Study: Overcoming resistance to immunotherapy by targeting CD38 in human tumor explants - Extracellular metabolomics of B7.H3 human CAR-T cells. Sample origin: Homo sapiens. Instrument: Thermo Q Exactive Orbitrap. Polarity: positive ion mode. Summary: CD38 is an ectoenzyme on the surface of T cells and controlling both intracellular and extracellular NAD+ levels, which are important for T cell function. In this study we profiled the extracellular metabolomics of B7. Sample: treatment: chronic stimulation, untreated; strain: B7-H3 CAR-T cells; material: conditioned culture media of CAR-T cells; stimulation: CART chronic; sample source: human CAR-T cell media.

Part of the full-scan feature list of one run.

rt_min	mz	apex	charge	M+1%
5.42	466.201	1.3e6	-	-
5.42	111.055	1.2e6	-	-
5.42	132.118	9.8e5	-	-
5.42	132.090	8.2e5	-	-
5.42	437.150	5.6e5	-	-
5.42	174.132	4.8e5	-	-
5.42	275.158	4.0e5	-	-
5.43	316.137	3.3e6	-	-
5.43	192.066	2.5e6	1	15
5.43	132.142	2.3e6	-	-
5.43	136.076	1.6e6	-	-
5.43	258.109	1.5e6	-	-
5.43	169.097	1.1e6	-	-
5.43	291.170	8.4e5	-	-
5.43	343.064	4.2e5	-	-
5.43	270.145	3.7e5	-	-
5.45	132.095	2.4e6	-	-
5.47	132.112	1.1e6	-	-
5.47	75.031	4.3e5	-	-
5.47	319.116	4.2e5	-	-
5.49	132.061	2.8e6	-	-
5.49	135.110	5.1e5	-	-
5.49	199.108	4.8e5	-	-
5.49	291.082	3.8e5	-	-
5.51	144.102	2.4e6	-	-
5.51	138.116	1.6e6	-	-
5.51	146.060	5.6e5	-	-
5.51	128.082	4.2e5	-	-
5.53	416.261	5.6e5	-	-
5.53	269.125	4.8e5	-	-
5.55	245.150	1.7e6	-	-
5.55	102.066	1.0e6	-	-
5.55	217.097	9.0e5	-	-
5.55	175.119	8.7e5	-	-
5.55	210.080	4.4e5	-	-
5.57	320.134	1.1e6	-	-
5.57	326.192	5.0e5	-	-
5.57	255.130	3.8e5	-	-
5.59	230.114	2.6e6	1	13
5.59	132.144	2.5e6	-	-
5.59	132.110	2.1e6	-	-
5.59	137.082	1.1e6	-	-
5.59	527.226	5.4e5	-	-
5.59	243.098	4.5e5	-	-
5.59	123.067	4.2e5	-	-
5.59	115.087	4.0e5	-	-
5.59	313.152	3.6e5	-	-
5.61	420.150	9.2e5	-	-
5.61	132.120	8.1e5	-	-
5.61	132.081	5.9e5	-	-
5.61	201.168	5.2e5	-	-
5.61	147.077	4.6e5	-	-
5.63	132.141	1.1e6	-	-
5.66	184.108	8.3e5	-	-
5.66	227.086	5.6e5	-	-
5.66	259.129	4.2e5	-	-
5.68	125.071	2.9e6	1	9
5.68	216.124	3.7e5	-	-
5.70	76.076	3.8e6	-	-
5.70	163.072	9.1e5	-	-
5.70	199.089	6.9e5	-	-
5.70	204.133	5.8e5	-	-
5.70	174.113	5.0e5	-	-
5.70	158.093	5.0e5	-	-
5.72	200.165	3.4e6	-	-
5.72	158.081	1.2e6	-	-
5.72	277.066	8.6e5	-	-
5.72	132.141	7.4e5	-	-
5.72	313.115	6.5e5	-	-
5.72	151.144	6.4e5	-	-
5.72	123.041	6.0e5	-	-
5.72	128.954	5.7e5	-	-
5.72	687.215	4.5e5	-	-
5.72	246.078	4.4e5	-	-
5.72	281.134	4.4e5	-	-
5.72	308.117	4.0e5	-	-
5.72	160.061	4.0e5	-	-
5.72	85.028	3.7e5	-	-
5.72	149.071	3.6e5	-	-
5.72	226.180	3.6e5	-	-
5.74	123.055	2.4e6	-	-
5.74	153.066	1.6e6	-	-
5.74	239.139	1.4e6	-	-
5.74	202.119	1.3e6	-	-
5.74	271.110	9.7e5	1	29
5.74	264.108	5.4e5	-	-
5.74	220.082	5.1e5	-	-
5.74	249.108	4.8e5	-	-
5.74	112.039	4.6e5	-	-
5.74	286.140	4.5e5	-	-
5.74	168.138	3.7e5	-	-
5.74	189.087	3.7e5	-	-
5.74	170.118	3.6e5	-	-
5.76	370.234	1.5e6	-	-
5.76	215.066	7.9e5	-	-
5.76	182.093	4.3e5	-	-
5.78	194.085	1.1e6	-	-
5.78	160.097	9.9e5	-	-
5.78	217.119	8.3e5	-	-
5.78	275.124	4.8e5	-	-
5.78	152.047	4.4e5	-	-
5.78	214.119	3.6e5	-	-
5.80	137.083	5.4e5	-	-
5.80	162.076	5.3e5	-	-
5.80	291.640	4.7e5	-	-
5.80	337.102	3.7e5	-	-
5.82	296.124	4.5e5	-	-
5.82	142.087	3.8e5	-	-
5.84	237.196	4.4e5	-	-
5.86	112.051	1.7e6	-	-
5.86	526.223	1.6e6	-	-
5.86	106.086	1.3e6	-	-
5.86	265.118	7.4e5	-	-
5.86	84.081	4.5e5	-	-
5.87	193.155	3.7e6	-	-
5.87	132.109	3.2e6	-	-
5.87	195.038	1.9e6	-	-
5.87	350.182	1.6e6	1	23
5.87	173.056	1.5e6	-	-
5.89	304.150	3.2e6	-	-
5.89	82.065	7.5e5	-	-
5.93	118.081	3.3e6	-	-
5.93	118.080	9.9e5	-	-
5.93	223.165	7.8e5	-	-
5.93	416.261	6.5e5	-	-
5.95	176.066	1.7e6	-	-
5.95	87.094	1.1e6	-	-
5.95	120.093	1.1e6	-	-
5.95	288.192	6.7e5	-	-
5.95	236.125	6.6e5	-	-
5.95	86.102	5.3e5	-	-
5.95	219.098	4.2e5	-	-
5.97	133.099	4.0e6	1	9
5.97	118.120	1.6e6	-	-
5.97	176.140	9.6e5	-	-
5.97	115.076	7.4e5	-	-
5.97	118.076	6.5e5	-	-
5.99	132.112	1.6e6	-	-
5.99	118.095	1.0e6	-	-
5.99	132.090	8.9e5	-	-
5.99	190.155	7.2e5	-	-
5.99	91.735	3.6e5	-	-
6.01	118.092	2.2e6	-	-
6.01	118.051	1.6e6	-	-
6.01	118.080	1.1e6	-	-
6.01	217.082	8.9e5	-	-
6.01	305.154	4.6e5	-	-
6.03	132.062	2.2e6	-	-
6.03	257.147	1.5e6	-	-
6.03	80.050	1.0e6	-	-
6.05	119.084	2.9e6	-	-
6.05	86.101	4.8e5	-	-
6.05	88.103	4.4e5	-	-
6.07	326.192	6.1e5	-	-
6.08	132.098	3.9e6	-	-
6.08	132.143	1.9e6	-	-
6.08	132.120	7.5e5	-	-
6.08	291.203	4.6e5	-	-
6.12	140.068	2.3e6	-	-
6.12	118.096	5.5e5	-	-
6.16	233.113	1.3e6	-	-
6.16	225.087	8.3e5	-	-
6.16	181.097	5.3e5	-	-
6.18	248.149	1.2e6	-	-
6.18	90.066	6.6e5	-	-
6.18	203.055	4.6e5	-	-
6.20	142.123	8.6e5	-	-
6.20	276.108	6.5e5	-	-
6.20	239.086	6.1e5	-	-
6.20	277.103	6.0e5	-	-
6.22	173.056	3.0e6	-	-
6.22	150.051	1.8e6	-	-
6.22	190.077	1.1e6	-	-
6.22	175.127	9.1e5	-	-
6.22	337.162	6.2e5	-	-
6.22	228.098	5.7e5	-	-
6.22	188.082	5.0e5	-	-
6.24	322.107	1.4e6	-	-
6.24	154.050	1.2e6	-	-
6.24	377.146	8.7e5	-	-
6.24	227.079	8.6e5	-	-
6.24	254.150	7.0e5	-	-
6.24	160.095	5.7e5	-	-
6.26	409.187	1.1e6	-	-
6.26	150.107	8.0e5	-	-
6.26	189.068	7.2e5	-	-
6.26	117.057	7.1e5	-	-
6.26	115.054	6.9e5	-	-
6.26	243.053	6.1e5	-	-
6.26	230.129	6.0e5	-	-
6.26	249.108	4.9e5	-	-
6.26	74.024	4.0e5	-	-
6.26	296.124	3.8e5	-	-
6.28	151.058	2.9e6	-	-
6.28	170.060	2.3e6	-	-
6.28	150.009	7.7e5	-	-
6.28	142.065	6.8e5	-	-
6.28	105.001	6.2e5	-	-
6.29	150.065	3.2e6	-	-
6.29	206.095	9.8e5	-	-
